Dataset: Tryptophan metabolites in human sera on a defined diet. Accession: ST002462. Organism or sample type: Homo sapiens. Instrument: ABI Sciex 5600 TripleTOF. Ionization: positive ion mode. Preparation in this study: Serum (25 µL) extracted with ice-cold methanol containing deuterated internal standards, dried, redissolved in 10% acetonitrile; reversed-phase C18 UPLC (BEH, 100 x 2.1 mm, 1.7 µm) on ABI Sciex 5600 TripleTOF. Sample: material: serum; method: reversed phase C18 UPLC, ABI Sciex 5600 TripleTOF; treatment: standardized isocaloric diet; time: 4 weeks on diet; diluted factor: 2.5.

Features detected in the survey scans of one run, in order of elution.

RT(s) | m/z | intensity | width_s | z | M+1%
150 | 295.130 | 1.0e2 | 9 | - | -
150 | 160.112 | 8.6e1 | 18 | - | -
150 | 280.134 | 8.5e1 | 9 | - | -
150 | 202.130 | 6.8e1 | 18 | - | -
150 | 163.957 | 6.5e1 | 28 | - | -
150 | 135.056 | 6.2e1 | 14 | - | -
150 | 133.040 | 4.9e1 | 23 | - | -
152 | 97.072 | 6.1e1 | 11 | - | -
152 | 115.049 | 5.1e1 | 16 | - | -
152 | 132.975 | 3.9e1 | 16 | - | -
152 | 245.882 | 3.7e1 | 21 | - | -
154 | 203.074 | 2.4e2 | 32 | - | -
154 | 234.117 | 1.3e2 | 25 | - | -
154 | 234.007 | 1.2e2 | 23 | - | -
154 | 191.957 | 1.2e2 | 23 | - | -
154 | 110.018 | 1.1e2 | 74 | - | -
154 | 227.161 | 1.0e2 | 16 | - | -
154 | 230.128 | 1.0e2 | 39 | - | -
154 | 198.098 | 8.7e1 | 21 | - | -
154 | 146.947 | 8.4e1 | 18 | - | -
154 | 215.997 | 8.3e1 | 23 | - | -
154 | 131.130 | 8.1e1 | 34 | - | -
154 | 125.108 | 8.0e1 | 67 | - | -
154 | 217.884 | 7.6e1 | 25 | - | -
154 | 369.360 | 7.4e1 | 37 | - | -
154 | 221.179 | 6.5e1 | 21 | - | -
154 | 218.952 | 5.7e1 | 14 | - | -
154 | 147.060 | 4.9e1 | 16 | - | -
154 | 121.112 | 4.8e1 | 23 | - | -
157 | 130.020 | 5.2e1 | 18 | - | -
157 | 162.072 | 5.2e1 | 18 | - | -
157 | 151.937 | 4.2e1 | 18 | - | -
159 | 352.353 | 7.4e2 | 28 | - | -
159 | 185.100 | 4.8e2 | 11 | - | -
159 | 225.282 | 3.1e2 | 41 | - | -
159 | 190.952 | 2.6e2 | 21 | - | -
159 | 145.968 | 2.1e2 | 28 | - | -
159 | 371.358 | 2.0e2 | 9 | - | -
159 | 149.074 | 1.8e2 | 11 | - | -
159 | 195.141 | 1.8e2 | 14 | - | -
159 | 465.504 | 1.8e2 | 9 | - | -
159 | 121.075 | 1.8e2 | 9 | - | -
159 | 250.066 | 1.7e2 | 7 | - | -
159 | 233.125 | 1.7e2 | 7 | - | -
159 | 239.115 | 1.6e2 | 23 | - | -
159 | 175.132 | 1.6e2 | 16 | - | -
159 | 327.117 | 1.6e2 | 23 | - | -
159 | 175.995 | 1.5e2 | 23 | - | -
159 | 184.118 | 1.3e2 | 18 | - | -
159 | 167.935 | 1.2e2 | 25 | - | -
159 | 258.917 | 1.1e2 | 23 | - | -
159 | 225.982 | 1.1e2 | 25 | - | -
159 | 193.142 | 1.0e2 | 18 | - | -
159 | 368.350 | 1.0e2 | 18 | - | -
159 | 163.127 | 9.9e1 | 18 | - | -
159 | 243.912 | 9.8e1 | 11 | - | -
159 | 174.097 | 9.6e1 | 9 | - | -
159 | 169.212 | 9.5e1 | 14 | - | -
159 | 201.978 | 9.3e1 | 23 | - | -
159 | 196.933 | 8.9e1 | 18 | - | -
159 | 172.150 | 8.8e1 | 23 | - | -
159 | 155.195 | 8.1e1 | 23 | - | -
159 | 104.017 | 7.9e1 | 18 | - | -
159 | 124.087 | 7.6e1 | 57 | - | -
159 | 102.963 | 7.4e1 | 16 | - | -
159 | 169.065 | 6.6e1 | 25 | - | -
159 | 255.261 | 6.6e1 | 23 | - | -
159 | 160.981 | 6.3e1 | 23 | - | -
159 | 158.017 | 6.1e1 | 28 | - | -
159 | 137.977 | 5.1e1 | 11 | - | -
159 | 279.192 | 5.0e1 | 14 | - | -
159 | 140.974 | 4.3e1 | 16 | - | -
159 | 111.125 | 4.1e1 | 30 | - | -
161 | 186.976 | 3.4e2 | 28 | - | -
161 | 59.052 | 1.7e2 | 74 | - | -
161 | 116.983 | 9.4e1 | 30 | - | -
161 | 72.086 | 7.4e1 | 67 | - | -
161 | 170.114 | 7.2e1 | 25 | - | -
161 | 181.068 | 6.9e1 | 21 | - | -
163 | 220.136 | 2.7e2 | 23 | - | -
163 | 139.089 | 2.6e2 | 14 | - | -
163 | 122.107 | 2.2e2 | 11 | - | -
163 | 141.003 | 2.1e2 | 32 | - | -
163 | 100.965 | 2.0e2 | 25 | - | -
163 | 195.968 | 1.6e2 | 18 | - | -
163 | 101.947 | 1.3e2 | 14 | - | -
166 | 55.011 | 2.3e2 | 30 | - | -
166 | 194.138 | 2.0e2 | 23 | - | -
166 | 122.071 | 7.5e1 | 16 | - | -
166 | 53.847 | 7.0e1 | 32 | - | -
166 | 141.107 | 6.0e1 | 25 | - | -
166 | 151.126 | 5.8e1 | 23 | - | -
166 | 139.052 | 5.7e1 | 14 | - | -
168 | 115.950 | 1.6e2 | 18 | - | -
168 | 104.079 | 1.1e2 | 23 | - | -
168 | 155.123 | 9.3e1 | 18 | - | -
168 | 154.982 | 9.3e1 | 34 | - | -
168 | 198.132 | 8.4e1 | 30 | - | -
170 | 127.085 | 4.6e2 | 14 | - | -
170 | 53.016 | 3.8e2 | 21 | - | -
170 | 161.027 | 2.4e2 | 16 | - | -
170 | 137.074 | 1.4e2 | 23 | - | -
170 | 335.166 | 1.4e2 | 51 | - | -
170 | 258.124 | 9.6e1 | 18 | - | -
170 | 281.084 | 7.0e1 | 14 | - | -
170 | 83.065 | 5.2e1 | 18 | - | -
170 | 143.096 | 4.6e1 | 16 | - | -
170 | 56.015 | 4.5e1 | 18 | - | -
170 | 75.950 | 3.9e1 | 18 | - | -
173 | 100.120 | 1.2e2 | 34 | - | -
173 | 200.096 | 8.8e1 | 34 | - | -
175 | 128.082 | 1.3e2 | 37 | - | -
175 | 271.294 | 1.2e2 | 16 | - | -
175 | 152.085 | 8.8e1 | 14 | - | -
175 | 239.117 | 7.6e1 | 23 | - | -
175 | 84.086 | 4.3e1 | 14 | - | -
177 | 97.975 | 3.9e2 | 30 | - | -
177 | 149.038 | 3.3e2 | 11 | - | -
177 | 341.136 | 2.3e2 | 18 | - | -
177 | 147.128 | 2.3e2 | 9 | - | -
177 | 279.126 | 2.3e2 | 16 | - | -
177 | 142.979 | 1.6e2 | 39 | - | -
177 | 87.951 | 1.6e2 | 11 | - | -
177 | 90.953 | 1.6e2 | 44 | - | -
177 | 113.118 | 1.6e2 | 34 | - | -
177 | 153.143 | 1.2e2 | 18 | - | -
177 | 170.097 | 1.1e2 | 21 | - | -
177 | 85.107 | 9.8e1 | 21 | - | -
177 | 270.311 | 9.7e1 | 46 | - | -
177 | 109.038 | 9.3e1 | 23 | - | -
177 | 115.097 | 8.2e1 | 37 | - | -
180 | 124.975 | 6.0e2 | 11 | - | -
180 | 139.976 | 4.4e1 | 23 | - | -
182 | 99.977 | 4.8e2 | 23 | - | -
182 | 91.061 | 3.6e2 | 9 | - | -
182 | 102.021 | 2.7e2 | 11 | - | -
182 | 158.097 | 2.7e2 | 16 | - | -
182 | 227.124 | 2.4e2 | 18 | - | -
182 | 81.023 | 9.7e1 | 46 | - | -
184 | 221.116 | 6.0e2 | 9 | - | -
184 | 143.086 | 4.5e2 | 16 | - | -
184 | 113.069 | 2.2e2 | 21 | - | -
184 | 141.067 | 1.9e2 | 16 | - | -
184 | 95.057 | 1.0e2 | 46 | - | -
186 | 313.178 | 2.0e2 | 41 | - | -
186 | 125.070 | 1.9e2 | 16 | - | -
186 | 162.071 | 1.2e2 | 21 | - | -
186 | 292.136 | 1.1e2 | 14 | - | -
186 | 158.020 | 9.4e1 | 23 | - | -
186 | 157.113 | 9.3e1 | 23 | - | -
186 | 327.118 | 6.7e1 | 21 | - | -
189 | 195.142 | 1.4e2 | 28 | - | -
189 | 197.933 | 9.9e1 | 18 | - | -
191 | 128.962 | 5.9e2 | 14 | - | -
191 | 149.073 | 4.4e2 | 12 | - | -
191 | 140.001 | 4.3e2 | 11 | - | -
191 | 135.957 | 3.7e2 | 9 | - | -
191 | 122.106 | 3.0e2 | 11 | - | -
191 | 121.075 | 3.0e2 | 11 | - | -
191 | 168.119 | 2.9e2 | 14 | - | -
191 | 258.917 | 2.9e2 | 9 | - | -
191 | 95.094 | 2.4e2 | 14 | - | -
191 | 172.152 | 2.4e2 | 28 | - | -
191 | 130.098 | 2.3e2 | 25 | - | -
191 | 141.001 | 2.1e2 | 32 | - | -
191 | 128.078 | 2.0e2 | 16 | - | -
191 | 116.082 | 1.9e2 | 18 | - | -
191 | 113.117 | 1.9e2 | 14 | - | -
191 | 113.045 | 1.9e2 | 14 | - | -
191 | 169.114 | 1.8e2 | 23 | - | -
191 | 367.342 | 1.7e2 | 16 | - | -
191 | 88.083 | 1.7e2 | 9 | - | -
191 | 142.100 | 1.6e2 | 9 | - | -
191 | 122.975 | 1.5e2 | 14 | - | -
191 | 86.102 | 1.3e2 | 30 | - | -
193 | 114.981 | 4.8e2 | 18 | - | -
193 | 61.043 | 4.7e2 | 71 | - | -
193 | 173.097 | 3.8e2 | 21 | - | -
193 | 123.066 | 2.4e2 | 90 | - | -
193 | 302.045 | 2.1e2 | 18 | - | -
193 | 128.981 | 1.9e2 | 30 | - | -
193 | 110.069 | 1.9e2 | 76 | - | -
193 | 107.058 | 1.5e2 | 11 | - | -
193 | 85.035 | 8.2e1 | 90 | - | -
193 | 234.009 | 7.8e1 | 14 | - | -
193 | 83.056 | 6.9e1 | 41 | - | -
193 | 85.947 | 5.3e1 | 23 | - | -
193 | 111.125 | 4.1e1 | 18 | - | -
193 | 84.087 | 3.8e1 | 23 | - | -
196 | 186.976 | 7.3e2 | 9 | - | -
196 | 136.075 | 6.0e2 | 32 | - | -
196 | 109.074 | 5.7e2 | 9 | - | -
196 | 118.096 | 5.5e2 | 34 | - | -
196 | 190.952 | 5.4e2 | 11 | - | -
196 | 279.123 | 4.8e2 | 11 | - | -
196 | 127.051 | 4.7e2 | 34 | - | -
196 | 127.088 | 4.5e2 | 11 | - | -
196 | 98.991 | 3.7e2 | 14 | - | -
196 | 110.970 | 3.6e2 | 9 | - | -
196 | 149.106 | 3.5e2 | 18 | - | -
